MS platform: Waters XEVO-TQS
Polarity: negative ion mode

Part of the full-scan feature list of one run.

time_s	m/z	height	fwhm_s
165	200.348	1.7e6	22
169	168.665	2.9e6	8
169	160.665	1.8e6	22
169	218.782	1.6e6	12
169	255.584	1.5e6	37
169	170.330	1.5e6	16
169	61.649	1.5e6	65
171	257.569	2.0e6	43
171	201.372	1.9e6	37
171	170.778	1.9e6	14
173	170.842	1.9e6	8
175	201.628	1.8e6	20
175	92.627	1.5e6	12
177	134.999	2.5e6	27
177	216.285	2.4e6	8
177	283.043	1.7e6	16
179	167.513	2.1e6	8
181	195.292	3.5e6	12
181	192.795	2.4e6	24
181	201.436	1.8e6	18
184	255.648	2.8e6	8
184	146.584	1.8e6	14
184	146.712	1.6e6	12
186	199.452	2.7e6	33
186	92.755	2.0e6	6
186	257.313	1.7e6	12
188	169.818	2.1e6	16
188	171.482	1.7e6	14
188	196.124	1.7e6	20
190	193.051	2.3e6	12
190	78.482	2.2e6	16
192	160.985	1.8e6	18
192	219.678	1.8e6	6
192	163.033	1.8e6	35
196	195.164	2.5e6	20
196	144.920	1.9e6	14
198	255.840	3.0e6	10
198	146.840	2.1e6	41
198	283.107	1.8e6	6
198	257.185	1.5e6	29
200	164.569	1.8e6	20
202	195.484	3.5e6	14
202	255.136	1.8e6	6
206	197.340	3.3e6	12
206	59.921	1.8e6	6
206	170.522	1.6e6	12
210	96.468	1.8e6	43
210	199.132	1.6e6	10
212	219.166	1.5e6	18
212	283.363	1.5e6	10
214	96.660	2.1e6	47
214	282.915	2.0e6	27
214	172.570	1.6e6	18
216	193.115	3.4e6	8
216	146.584	2.9e6	10
216	169.498	2.0e6	18
216	167.769	1.5e6	12
218	171.418	2.1e6	10
218	282.979	1.8e6	29
220	140.631	3.8e6	51
220	162.841	2.4e6	31
220	162.649	2.1e6	33
220	162.393	1.9e6	24
220	78.738	1.9e6	10
220	146.776	1.9e6	43
220	145.048	1.5e6	53
220	200.028	1.5e6	37
224	201.180	3.1e6	18
224	141.207	2.0e6	37
224	146.712	1.7e6	8
224	282.851	1.6e6	35
226	255.968	1.8e6	14
226	92.435	1.5e6	31
228	162.521	2.7e6	49
228	168.665	2.2e6	12
230	198.108	2.0e6	33
230	78.610	1.9e6	12
232	255.584	1.8e6	14
232	194.844	1.8e6	10
235	136.855	1.7e6	16
235	92.499	1.5e6	16
237	167.513	1.9e6	16
237	168.409	1.7e6	35
239	78.866	2.5e6	10
239	146.392	1.9e6	8
239	93.011	1.8e6	18
241	193.051	2.2e6	10
241	192.795	2.0e6	31
241	193.179	1.5e6	27
243	195.932	4.9e6	14
243	201.756	2.5e6	12
243	136.407	1.6e6	22
243	171.098	1.5e6	22
245	132.887	2.6e6	29
247	170.394	2.1e6	20
247	146.328	1.6e6	18
251	201.244	1.9e6	10
253	92.435	2.5e6	8
253	255.456	2.2e6	20
255	162.265	2.0e6	69
259	257.505	3.0e6	16
259	140.439	2.2e6	24
261	257.313	2.0e6	10
263	160.729	2.8e6	16
263	160.857	2.4e6	33
263	201.628	2.0e6	10
263	257.185	2.0e6	57
265	96.532	2.6e6	10
265	171.994	2.0e6	20
265	172.698	1.8e6	24
267	283.235	2.1e6	12
275	169.626	2.5e6	33
275	201.692	1.7e6	12
275	170.458	1.6e6	16
277	199.260	2.2e6	20
277	201.308	1.6e6	14
277	161.113	1.6e6	31
279	168.473	2.5e6	41
279	255.648	2.5e6	8
279	164.633	1.7e6	47
279	61.841	1.6e6	51
281	197.916	4.3e6	53
281	169.498	2.5e6	33
281	168.025	2.3e6	16
281	146.968	2.1e6	63
283	167.385	1.9e6	37
283	92.883	1.5e6	14
285	162.969	2.2e6	24
285	160.601	2.2e6	20
285	200.028	1.8e6	49
285	96.660	1.7e6	49
285	255.008	1.6e6	10
288	197.596	5.2e6	53
288	197.980	4.3e6	29
288	162.841	2.8e6	37
288	162.585	2.7e6	16
288	146.456	1.8e6	18
288	78.930	1.7e6	27
288	79.058	1.6e6	51
288	283.171	1.5e6	20
288	165.017	1.5e6	33
290	197.852	4.9e6	18
290	170.842	2.4e6	12
290	167.193	1.5e6	20
292	169.434	3.6e6	14
292	132.439	3.1e6	16
292	170.650	2.3e6	18
292	192.283	1.7e6	16
292	164.889	1.6e6	49
292	162.201	1.5e6	33
294	195.676	4.9e6	20
294	199.708	3.5e6	22
294	199.964	2.9e6	20
294	167.833	2.3e6	39
294	177.114	1.6e6	20
296	199.772	3.7e6	20
296	192.795	3.1e6	14
296	197.148	3.1e6	47
296	195.228	3.1e6	24
296	257.825	2.7e6	8
296	78.482	2.3e6	8
296	192.347	1.7e6	14
296	257.249	1.5e6	135
298	255.840	2.5e6	16
298	96.852	2.4e6	41
298	282.915	2.2e6	20
298	170.074	2.1e6	18
298	199.132	2.0e6	29
298	92.755	1.8e6	22
298	282.851	1.6e6	24
298	59.345	1.5e6	24
300	199.260	2.4e6	14
300	93.075	2.0e6	14
300	170.010	1.9e6	14
300	61.585	1.6e6	14
300	136.535	1.6e6	16
302	199.388	3.1e6	43
302	282.659	1.7e6	18
302	147.032	1.6e6	24
302	136.983	1.6e6	18
304	167.321	1.9e6	27
306	162.393	2.2e6	43
308	168.729	2.8e6	51
308	160.665	2.8e6	27
308	195.100	2.6e6	18
308	146.712	1.5e6	29
310	160.921	2.4e6	33
310	144.408	1.7e6	31
310	176.986	1.5e6	14
312	216.285	2.3e6	41
312	146.904	2.1e6	16
314	255.456	2.6e6	24
314	171.930	1.9e6	55
316	170.458	1.5e6	27
318	160.473	2.2e6	20
318	94.868	1.7e6	29
320	160.857	2.5e6	20
320	146.520	2.1e6	8
320	164.441	2.1e6	8
320	162.329	2.0e6	22
